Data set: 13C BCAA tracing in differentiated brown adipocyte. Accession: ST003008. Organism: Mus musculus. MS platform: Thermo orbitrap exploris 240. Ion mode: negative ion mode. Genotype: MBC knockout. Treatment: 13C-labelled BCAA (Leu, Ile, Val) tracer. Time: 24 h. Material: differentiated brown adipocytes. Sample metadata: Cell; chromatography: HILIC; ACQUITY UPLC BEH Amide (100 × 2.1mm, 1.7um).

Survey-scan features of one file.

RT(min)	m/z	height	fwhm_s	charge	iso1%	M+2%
3.87	301.089	2.3e5	8	-	-	-
3.87	109.041	9.3e4	43	-	-	-
3.87	117.010	7.3e4	15	-	-	-
3.88	521.261	1.3e5	3	-	-	-
3.88	474.076	1.1e5	9	1	29	27
3.88	499.279	7.4e4	3	-	-	-
3.89	129.019	1.7e5	8	-	-	-
3.89	582.379	1.4e5	3	-	-	-
3.89	346.046	8.9e4	18	1	22	-
3.89	255.047	8.2e4	33	-	-	-
3.89	178.118	7.9e4	4	-	-	-
3.89	284.063	7.7e4	10	-	-	-
3.91	193.110	6.5e5	4	-	-	-
3.91	580.363	2.2e5	3	-	-	-
3.91	139.985	1.9e5	4	-	-	-
3.91	422.268	1.6e5	3	-	-	-
3.91	224.962	1.4e5	4	-	-	-
3.91	352.130	1.0e5	5	-	-	-
3.91	188.093	6.9e4	4	-	-	-
3.94	412.157	8.1e4	8	-	-	-
3.95	116.007	6.5e5	4	-	-	-
3.95	155.002	6.0e5	45	-	-	-
3.95	176.039	6.0e5	4	-	-	-
3.95	557.321	2.1e5	4	-	-	-
3.95	530.302	2.0e5	3	-	-	-
3.95	558.361	9.7e4	3	-	-	-
3.96	552.331	5.6e5	3	1	35	-
3.96	500.279	1.2e5	3	-	-	-
3.96	555.306	1.1e5	3	-	-	-
3.98	71.014	3.4e5	19	-	-	-
3.98	540.331	1.8e5	3	1	26	-
3.98	480.310	1.5e5	3	-	-	-
3.98	342.130	1.4e5	7	-	-	-
3.98	103.031	1.2e5	10	-	-	-
3.98	528.287	1.1e5	2	1	28	-
3.98	543.341	1.0e5	3	-	-	-
3.98	545.348	7.6e4	3	-	-	-
3.99	190.054	4.9e5	3	-	-	-
3.99	117.010	3.8e5	14	1	11	19
3.99	478.294	3.7e5	3	1	25	-
3.99	177.999	1.0e5	12	1	19	-
4.00	117.056	2.7e5	5	-	-	-
4.00	120.066	1.3e5	5	-	-	-
4.00	76.040	1.0e5	4	-	-	-
4.00	466.294	9.5e4	3	-	-	-
4.00	121.069	8.3e4	5	-	-	-
4.02	464.278	7.9e4	3	-	-	-
4.03	452.278	5.8e5	3	1	31	16
4.03	180.034	9.6e4	4	-	-	-
4.05	133.051	7.2e5	6	1	9	2
4.05	450.263	6.9e5	4	1	28	14
4.05	485.092	2.2e5	5	1	25	27
4.05	215.033	1.1e5	10	-	-	-
4.06	224.068	2.0e5	11	-	-	-
4.06	102.028	1.3e5	31	-	-	-
4.06	235.182	1.3e5	43	-	-	-
4.06	103.031	1.1e5	8	-	-	-
4.07	438.299	7.9e4	4	-	-	-
4.09	116.973	9.1e4	43	-	-	-
4.09	166.015	7.9e4	44	-	-	-
4.10	223.082	1.3e5	6	-	-	-
4.12	197.043	5.7e5	24	1	6	8
4.12	325.089	4.7e5	9	1	16	7
4.12	298.070	2.1e5	6	1	15	32
4.12	181.000	1.7e5	3	-	-	-
4.12	164.092	1.2e5	3	-	-	-
4.12	155.911	8.1e4	7	-	-	-
4.16	151.026	2.9e5	4	-	-	-
4.16	448.307	8.4e4	9	-	-	-
4.16	252.088	7.8e4	3	-	-	-
4.17	226.083	2.5e5	5	1	12	-
4.17	286.105	1.2e5	5	1	13	-
4.17	258.056	7.6e4	14	1	21	-
4.19	110.976	7.8e5	4	-	-	-
4.19	195.953	2.2e5	4	-	-	-
4.19	165.943	2.1e5	4	-	-	-
4.19	144.030	7.4e4	3	-	-	-
4.19	262.060	7.2e4	6	-	-	-
4.23	103.031	8.8e4	16	-	-	-
4.26	176.981	1.2e5	38	-	-	-
4.26	488.092	1.2e5	6	1	36	-
4.27	182.930	4.7e5	5	1	11	44
4.27	155.911	1.4e5	4	-	-	-
4.27	94.925	1.3e5	10	-	-	-
4.27	157.908	1.1e5	4	-	-	-
4.27	286.051	8.7e4	12	1	18	-
4.27	179.956	7.4e4	27	-	-	-
4.27	170.833	7.4e4	27	-	-	-
4.27	198.908	6.7e4	12	-	-	-
4.28	261.075	1.5e5	5	-	-	-
4.28	192.959	1.1e5	26	-	-	-
4.28	303.050	6.8e4	5	-	-	-
4.30	122.073	6.6e5	4	-	-	-
4.30	267.074	2.7e5	6	1	14	-
4.30	285.119	1.3e5	5	-	-	-
4.30	117.056	1.1e5	4	-	-	-
4.30	288.094	7.7e4	5	-	-	-
4.30	225.098	7.4e4	7	-	-	-
4.31	132.029	3.7e5	11	-	-	-
4.33	163.061	8.1e4	7	-	-	-
4.34	204.000	9.0e4	24	-	-	-
4.36	201.026	9.7e5	34	1	5	13
4.36	217.003	8.0e5	35	1	6	-
4.36	172.958	1.5e5	37	-	-	-
4.36	283.029	1.4e5	7	-	-	-
4.36	202.027	1.2e5	41	1	22	14
4.36	236.992	1.1e5	33	-	-	-
4.36	299.007	8.7e4	7	-	-	-
4.36	174.992	7.9e4	19	-	-	-
4.37	219.978	9.0e4	25	-	-	-
4.40	179.056	6.0e5	3	-	-	-
4.40	203.074	2.6e5	3	-	-	-
4.41	189.058	7.2e5	4	-	-	-
4.41	89.037	2.5e5	8	-	-	-
4.41	225.927	1.6e5	20	-	-	-
4.43	291.057	6.1e5	6	-	-	-
4.43	288.986	3.8e5	6	-	-	-
4.43	243.968	2.9e5	4	-	-	-
4.43	277.024	2.7e5	9	-	-	-
4.43	192.998	1.7e5	6	-	-	-
4.43	488.092	1.3e5	7	-	-	-
4.43	224.079	1.2e5	9	-	-	-
4.43	287.990	1.2e5	7	-	-	-
4.43	146.983	1.2e5	6	-	-	-
4.44	203.086	1.1e6	5	-	-	-
4.44	203.087	8.0e5	6	-	-	-
4.44	190.052	7.2e5	5	-	-	-
4.44	71.014	6.6e5	5	-	-	-
4.44	115.021	6.2e5	6	-	-	-
4.44	217.012	4.5e5	6	-	-	-
4.44	787.284	4.4e5	4	-	-	-
4.44	307.035	4.3e5	6	-	-	-
4.44	512.336	3.6e5	3	-	-	-
4.44	201.071	3.6e5	3	-	-	-
4.44	433.144	1.8e5	4	-	-	-
4.44	263.060	1.8e5	7	-	-	-
4.44	222.012	1.7e5	4	-	-	-
4.44	267.072	1.7e5	7	-	-	-
4.44	114.024	1.6e5	7	-	-	-
4.44	641.090	1.0e5	7	-	-	-
4.44	86.000	9.0e4	96	-	-	-
4.45	261.047	3.8e5	10	-	-	-
4.45	174.002	1.9e5	9	-	-	-
4.45	114.020	1.7e5	7	-	-	-
4.45	272.020	1.3e5	7	-	-	-
4.45	185.012	1.3e5	7	-	-	-
4.45	270.976	1.1e5	6	-	-	-
4.45	373.060	8.7e4	7	-	-	-
4.48	189.058	7.0e5	8	1	12	-
4.48	119.035	5.7e5	18	-	-	-
4.48	171.028	5.6e5	8	-	-	-
4.48	202.088	5.0e5	7	-	-	-
4.48	247.014	2.4e5	14	-	-	-
4.48	121.944	1.1e5	23	-	-	-
4.48	135.076	9.7e4	102	-	-	-
4.50	231.036	2.7e5	16	-	-	-
4.50	206.975	8.4e4	3	-	-	-
4.51	203.087	3.5e5	9	-	-	-
4.51	188.061	1.8e5	12	-	-	-
4.51	171.015	8.0e4	14	-	-	-
4.51	129.017	7.0e4	8	-	-	-
4.53	217.003	6.2e5	6	-	-	-
4.54	325.089	2.0e5	13	-	-	-
4.54	216.990	1.8e5	5	-	-	-
4.54	244.026	1.4e5	4	-	-	-
4.54	176.002	1.0e5	4	-	-	-
4.55	214.016	1.3e5	7	-	-	-
4.55	189.971	9.7e4	6	-	-	-
4.55	274.024	8.5e4	8	-	-	-
4.55	290.002	7.0e4	6	-	-	-
4.55	165.982	6.9e4	6	-	-	-
4.57	257.034	1.1e5	3	-	-	-
4.58	117.010	2.4e5	19	1	15	-
4.60	284.063	2.6e5	7	1	8	-
4.60	257.044	1.4e5	9	-	-	-
4.60	313.039	7.5e4	5	-	-	-
4.61	101.024	6.6e5	13	-	-	-
4.62	201.026	9.5e5	5	-	-	-
4.62	167.049	2.0e5	3	-	-	-
4.64	205.071	1.1e6	2	-	-	-
4.64	106.050	1.0e6	3	1	14	9
4.64	204.075	3.1e5	3	-	-	-
4.64	265.043	1.4e5	3	-	-	-
4.64	249.065	1.1e5	4	-	-	-
4.64	273.067	7.4e4	4	-	-	-
4.65	164.021	1.7e5	42	-	-	-
4.65	251.075	1.3e5	16	-	-	-
4.66	101.024	7.3e5	6	1	14	11
4.66	526.166	4.7e5	7	1	28	4
4.66	124.984	1.4e5	19	-	-	-
4.66	296.074	1.1e5	7	-	-	-
4.68	129.031	8.6e4	12	-	-	-
4.69	134.047	8.9e5	14	-	-	-
4.69	155.002	5.1e5	11	1	4	-
4.69	127.001	8.0e4	11	-	-	-
4.71	597.305	1.3e5	7	1	31	-
4.71	167.049	1.1e5	3	-	-	-
4.71	219.978	1.0e5	24	-	-	-
4.72	242.078	3.3e5	5	1	12	-
4.72	204.000	9.2e4	22	-	-	-
